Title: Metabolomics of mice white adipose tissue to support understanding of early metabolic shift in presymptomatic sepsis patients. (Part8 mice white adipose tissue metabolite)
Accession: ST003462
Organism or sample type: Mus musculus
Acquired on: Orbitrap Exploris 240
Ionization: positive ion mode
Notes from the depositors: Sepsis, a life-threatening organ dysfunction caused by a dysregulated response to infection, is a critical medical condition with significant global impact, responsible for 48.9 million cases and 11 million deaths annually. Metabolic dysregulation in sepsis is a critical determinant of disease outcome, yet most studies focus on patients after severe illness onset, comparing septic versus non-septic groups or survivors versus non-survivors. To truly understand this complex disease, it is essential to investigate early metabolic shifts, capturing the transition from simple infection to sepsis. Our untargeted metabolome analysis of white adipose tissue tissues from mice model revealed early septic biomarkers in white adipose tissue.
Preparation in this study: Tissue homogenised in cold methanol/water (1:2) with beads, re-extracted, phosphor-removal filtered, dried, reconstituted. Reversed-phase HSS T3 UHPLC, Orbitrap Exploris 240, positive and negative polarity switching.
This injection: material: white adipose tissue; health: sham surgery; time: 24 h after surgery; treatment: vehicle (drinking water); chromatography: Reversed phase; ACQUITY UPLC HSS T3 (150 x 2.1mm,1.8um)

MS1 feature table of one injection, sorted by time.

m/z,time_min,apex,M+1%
243.183,5.20,7.4e5,27
485.358,5.20,3.8e5,-
253.118,5.20,3.5e5,-
361.245,5.20,2.1e5,-
473.239,5.20,1.7e5,-
345.213,5.20,1.6e5,-
460.276,5.20,1.5e5,-
487.299,5.20,1.4e5,-
99.044,5.21,5.8e5,-
253.148,5.21,3.5e5,-
387.271,5.21,2.0e5,-
254.161,5.21,1.3e5,-
359.240,5.22,7.9e5,-
244.191,5.22,7.8e5,-
451.276,5.22,7.6e5,-
451.026,5.22,7.3e5,54
619.004,5.22,3.1e5,72
451.778,5.22,1.2e5,-
618.669,5.22,1.1e5,-
464.505,5.22,1.0e5,-
388.219,5.22,9.9e4,-
505.288,5.22,9.6e4,-
310.140,5.23,7.5e5,-
373.185,5.23,6.2e5,35
331.234,5.23,4.5e5,-
276.144,5.23,2.7e5,-
351.203,5.23,1.8e5,-
115.075,5.23,1.8e5,-
609.703,5.23,1.6e5,-
736.148,5.23,1.4e5,-
736.291,5.23,9.1e4,-
86.096,5.24,5.7e5,-
211.105,5.24,1.8e5,-
153.054,5.25,6.6e5,-
153.041,5.25,6.3e5,-
135.030,5.25,3.5e5,-
368.029,5.25,1.8e5,-
605.703,5.25,1.6e5,112
380.185,5.25,1.5e5,-
549.617,5.25,1.3e5,-
110.035,5.25,1.3e5,-
402.271,5.25,1.1e5,-
177.102,5.25,9.2e4,-
128.045,5.25,9.0e4,-
736.578,5.25,8.8e4,-
306.060,5.26,7.8e5,-
160.076,5.26,5.2e5,-
331.198,5.26,1.5e5,-
485.576,5.26,1.5e5,60
167.056,5.26,1.2e5,-
174.039,5.26,9.1e4,-
625.131,5.27,5.8e5,-
624.880,5.27,4.3e5,84
260.160,5.27,4.1e5,-
219.134,5.27,3.6e5,-
165.031,5.27,3.0e5,-
500.306,5.27,2.2e5,-
500.106,5.27,2.2e5,-
625.632,5.27,2.1e5,-
832.838,5.27,1.5e5,109
500.507,5.27,1.3e5,-
347.052,5.27,1.3e5,-
359.240,5.28,4.4e5,19
260.197,5.28,1.5e5,-
374.200,5.28,1.4e5,28
346.197,5.30,3.2e5,-
240.102,5.30,2.3e5,-
333.192,5.30,1.6e5,-
132.102,5.31,7.1e5,-
235.111,5.31,3.9e5,-
229.663,5.31,2.1e5,-
387.272,5.31,2.1e5,-
72.081,5.32,6.2e5,-
488.283,5.32,2.7e5,-
450.269,5.32,1.7e5,-
367.150,5.32,1.6e5,-
376.172,5.32,1.5e5,-
402.246,5.32,9.1e4,-
192.138,5.33,1.0e6,11
302.196,5.33,9.2e5,-
576.307,5.33,4.5e5,73
375.239,5.33,2.5e5,-
450.247,5.33,2.2e5,-
104.963,5.33,1.8e5,-
459.754,5.33,1.7e5,42
480.283,5.33,1.5e5,-
430.278,5.33,1.4e5,-
361.245,5.33,1.2e5,-
734.843,5.33,1.1e5,-
122.096,5.33,1.0e5,-
608.706,5.34,8.3e5,84
362.086,5.34,8.3e5,-
419.002,5.34,7.3e5,50
419.253,5.34,6.2e5,-
836.997,5.34,6.0e5,86
630.168,5.34,5.9e5,-
539.326,5.34,4.8e5,99
323.039,5.34,3.2e5,-
445.196,5.34,3.1e5,-
133.050,5.34,2.5e5,-
301.679,5.34,1.8e5,-
661.612,5.34,1.6e5,-
602.350,5.34,1.6e5,-
474.249,5.34,1.4e5,-
397.219,5.34,1.3e5,-
419.754,5.34,1.2e5,-
345.225,5.34,1.1e5,-
669.469,5.34,9.5e4,-
460.289,5.34,8.7e4,-
389.251,5.35,5.5e5,-
446.016,5.35,4.7e5,-
368.073,5.35,4.1e5,-
235.658,5.35,3.4e5,-
292.133,5.35,3.3e5,-
445.008,5.35,3.0e5,-
311.124,5.35,2.8e5,-
276.108,5.35,2.5e5,-
293.113,5.35,2.4e5,-
201.123,5.35,2.1e5,-
171.113,5.35,2.1e5,-
112.999,5.35,1.9e5,-
69.034,5.35,1.8e5,-
297.108,5.35,1.7e5,-
717.109,5.35,1.4e5,-
616.291,5.35,1.1e5,-
543.998,5.35,9.9e4,98
567.005,5.36,5.3e5,83
294.689,5.36,2.9e5,-
563.005,5.36,2.8e5,85
577.280,5.36,2.2e5,-
290.171,5.36,1.5e5,-
416.262,5.37,3.0e5,-
80.049,5.39,8.0e5,-
303.145,5.39,4.6e5,-
624.711,5.39,4.4e5,114
250.144,5.39,3.0e5,-
150.055,5.39,2.7e5,-
220.146,5.39,2.0e5,-
488.247,5.39,1.9e5,-
468.785,5.39,1.6e5,-
469.036,5.39,1.4e5,-
294.181,5.40,3.9e5,-
375.235,5.40,3.5e5,-
101.060,5.40,1.6e5,-
459.252,5.40,1.5e5,-
397.172,5.40,1.4e5,-
474.267,5.41,7.0e5,-
490.764,5.41,1.3e5,-
81.033,5.43,8.1e5,-
113.000,5.43,7.8e5,-
372.704,5.43,2.1e5,43
144.066,5.43,2.1e5,-
466.775,5.43,1.8e5,-
437.004,5.43,1.5e5,-
452.251,5.43,1.5e5,-
393.250,5.43,1.0e5,-
309.161,5.44,7.6e5,29
354.106,5.44,5.5e5,-
127.050,5.44,4.2e5,-
235.111,5.44,4.2e5,-
359.062,5.44,2.6e5,-
239.043,5.44,2.3e5,-
167.081,5.44,1.2e5,-
274.091,5.45,5.4e5,-
443.279,5.45,5.2e5,44
432.594,5.45,2.6e5,44
296.116,5.45,2.5e5,-
457.762,5.45,2.1e5,-
116.071,5.45,2.0e5,-
318.202,5.45,1.6e5,-
137.059,5.45,1.6e5,-
615.035,5.45,1.3e5,-
239.175,5.45,1.1e5,-
281.113,5.46,4.3e5,-
138.128,5.46,3.8e5,-
288.203,5.46,3.3e5,-
330.185,5.46,2.9e5,-
430.217,5.46,2.4e5,-
522.651,5.48,4.0e5,85
265.195,5.48,3.3e5,-
691.545,5.48,3.0e5,-
429.734,5.48,9.0e4,-
806.634,5.49,4.5e5,134
691.832,5.49,4.3e5,-
691.689,5.49,4.3e5,-
340.198,5.49,3.7e5,-
691.975,5.49,3.1e5,-
239.149,5.49,2.4e5,-
806.468,5.49,2.2e5,-
692.118,5.49,2.0e5,-
691.403,5.49,1.8e5,-
256.176,5.49,1.6e5,-
692.260,5.49,9.0e4,-
806.802,5.50,7.3e5,-
252.159,5.50,7.0e5,18
807.135,5.50,4.9e5,-
393.225,5.50,4.6e5,-
807.470,5.50,2.2e5,-
744.438,5.51,7.8e5,63
496.628,5.51,6.7e5,76
967.960,5.51,5.1e5,-
433.751,5.51,4.3e5,-
303.166,5.51,3.3e5,-
219.134,5.51,2.9e5,-
370.208,5.51,2.7e5,-
439.241,5.51,2.4e5,-
967.760,5.51,2.3e5,-
968.160,5.51,2.2e5,-
325.148,5.51,2.1e5,-
693.833,5.51,1.8e5,-
809.638,5.51,1.3e5,-
402.271,5.51,9.3e4,-
347.266,5.52,1.1e6,-
746.435,5.52,1.1e6,50
573.306,5.52,9.8e5,-
582.012,5.52,8.4e5,104
137.087,5.52,8.1e5,-
664.172,5.52,7.6e5,28
138.093,5.52,5.5e5,-
596.295,5.52,4.4e5,-
109.092,5.52,3.5e5,-
823.344,5.52,3.3e5,-
136.081,5.52,2.5e5,-
809.304,5.52,2.3e5,-
400.178,5.52,2.3e5,-
696.265,5.52,2.2e5,-
697.828,5.52,2.2e5,-
685.393,5.52,2.2e5,-
446.183,5.52,1.8e5,-
113.087,5.52,1.8e5,-
129.128,5.52,1.8e5,-
315.064,5.52,1.3e5,-
231.134,5.52,1.2e5,-
357.213,5.52,1.1e5,-
296.043,5.52,1.0e5,-
121.954,5.52,9.7e4,-
232.154,5.53,9.7e5,-
126.118,5.53,9.0e5,-
274.213,5.53,5.3e5,-
281.053,5.53,5.0e5,-
712.236,5.53,4.4e5,-
81.033,5.53,4.3e5,-
470.146,5.53,3.9e5,-
117.055,5.53,3.5e5,-
642.268,5.53,3.3e5,-
664.250,5.53,3.1e5,-
172.124,5.53,2.7e5,-
99.044,5.53,2.6e5,-
195.112,5.53,2.1e5,-
110.098,5.53,1.9e5,-
291.064,5.53,1.8e5,-
469.138,5.53,1.8e5,-
563.005,5.53,1.8e5,-
359.228,5.53,1.7e5,-
295.181,5.53,1.6e5,-
273.055,5.53,1.3e5,-
258.089,5.53,1.1e5,-
155.097,5.53,1.0e5,-
359.240,5.54,8.8e5,-
221.095,5.54,4.9e5,-
360.214,5.54,4.0e5,-
485.188,5.54,3.7e5,-
809.137,5.54,2.0e5,125
567.289,5.54,1.4e5,-
693.691,5.54,9.3e4,-
233.150,5.55,5.6e5,-
209.102,5.55,4.3e5,-
171.113,5.55,3.6e5,-
227.139,5.55,2.8e5,-
100.076,5.55,2.4e5,-
215.139,5.55,2.4e5,-
282.142,5.55,1.9e5,-
276.155,5.55,1.8e5,-
601.330,5.55,1.2e5,-
231.084,5.55,1.2e5,-
814.305,5.55,1.2e5,-
191.091,5.55,9.6e4,-
134.081,5.55,9.2e4,-
149.060,5.56,5.8e5,-
421.256,5.56,4.0e5,-
331.234,5.56,3.8e5,-
131.049,5.56,3.7e5,-
301.169,5.56,2.2e5,-
638.970,5.56,2.1e5,77
246.145,5.56,1.7e5,-
474.303,5.56,1.6e5,-
317.182,5.56,1.5e5,-
163.096,5.56,1.3e5,-
515.778,5.56,1.1e5,-
188.068,5.57,7.4e5,-
349.154,5.57,4.9e5,-
266.011,5.57,4.8e5,-
604.331,5.57,4.2e5,104
453.751,5.57,3.4e5,-
487.257,5.57,3.3e5,47
208.133,5.57,2.3e5,-
103.054,5.57,1.6e5,-
322.687,5.57,1.5e5,-
184.170,5.57,1.1e5,-
389.251,5.58,8.1e5,19
373.256,5.58,2.3e5,-
329.224,5.58,2.2e5,-
767.934,5.58,9.1e4,-
384.772,5.60,5.4e5,49
775.446,5.60,2.4e5,-
524.265,5.60,2.2e5,-
418.753,5.60,2.1e5,-
775.647,5.60,2.1e5,-
361.245,5.60,1.4e5,-
775.847,5.60,1.3e5,-
776.048,5.60,1.1e5,-
136.112,5.60,1.1e5,-
430.278,5.60,1.0e5,-
775.246,5.60,8.8e4,-
300.217,5.61,4.6e5,-
221.170,5.61,3.6e5,-
288.192,5.61,2.3e5,-
555.307,5.61,1.7e5,61
542.330,5.61,1.5e5,-
541.759,5.61,1.5e5,-
345.225,5.61,1.2e5,-
260.160,5.62,8.7e5,11
232.154,5.62,3.6e5,-
222.149,5.62,2.3e5,-
242.150,5.62,2.0e5,-
261.127,5.62,9.2e4,-
480.257,5.63,8.0e5,23
688.156,5.63,5.2e5,28
302.219,5.63,5.0e5,-
203.139,5.63,3.8e5,-
264.159,5.63,1.4e5,-
801.252,5.63,1.4e5,-
801.050,5.63,1.3e5,-
801.452,5.63,1.2e5,-
530.264,5.64,3.6e5,55
290.171,5.64,2.5e5,-
512.290,5.64,2.3e5,77
275.100,5.64,1.8e5,-
494.766,5.64,1.5e5,-
100.112,5.64,1.0e5,-
785.848,5.64,9.0e4,-
673.246,5.65,1.7e5,-
136.076,5.65,1.7e5,-
359.229,5.65,1.6e5,-
794.440,5.65,1.0e5,-
785.452,5.67,5.7e5,-
785.286,5.67,3.7e5,105
286.176,5.67,3.2e5,-
331.234,5.67,2.9e5,-
673.390,5.67,2.6e5,-
785.787,5.67,2.3e5,-
637.821,5.67,2.0e5,-
673.676,5.67,1.9e5,-
319.140,5.67,1.9e5,-
417.246,5.67,1.8e5,-
359.213,5.67,1.5e5,-
785.119,5.67,1.5e5,67
427.248,5.67,1.3e5,-
425.550,5.67,1.3e5,-
942.543,5.67,1.1e5,-
942.142,5.67,9.8e4,-
180.102,5.67,9.7e4,-
217.105,5.68,7.8e5,-
177.112,5.68,6.2e5,-
265.645,5.68,5.0e5,24
335.183,5.68,3.4e5,44
107.070,5.68,3.0e5,-
502.271,5.68,2.2e5,41
673.532,5.68,1.9e5,-
398.142,5.68,1.7e5,-
127.075,5.68,1.6e5,-
238.160,5.68,1.5e5,-
942.341,5.68,1.4e5,-
497.116,5.68,1.3e5,34
212.149,5.68,1.3e5,-
334.848,5.68,1.2e5,-
409.221,5.68,8.7e4,-
494.261,5.69,6.7e5,22
359.240,5.69,4.8e5,-
241.215,5.69,3.2e5,-
401.287,5.69,2.2e5,-
520.307,5.69,1.6e5,91
324.155,5.69,1.6e5,-
501.768,5.69,1.4e5,-
292.133,5.69,1.3e5,-
132.102,5.69,1.3e5,-
324.538,5.69,1.2e5,-
241.116,5.69,1.2e5,-
274.176,5.69,1.2e5,-
787.789,5.69,1.2e5,-
459.293,5.69,9.7e4,-
201.123,5.69,8.8e4,-
437.251,5.70,5.0e5,24
418.907,5.70,4.8e5,65
377.146,5.70,2.2e5,-
627.857,5.70,2.1e5,56
494.746,5.70,2.1e5,-
345.213,5.70,1.5e5,-
402.271,5.71,1.0e5,-
720.414,5.71,8.8e4,-
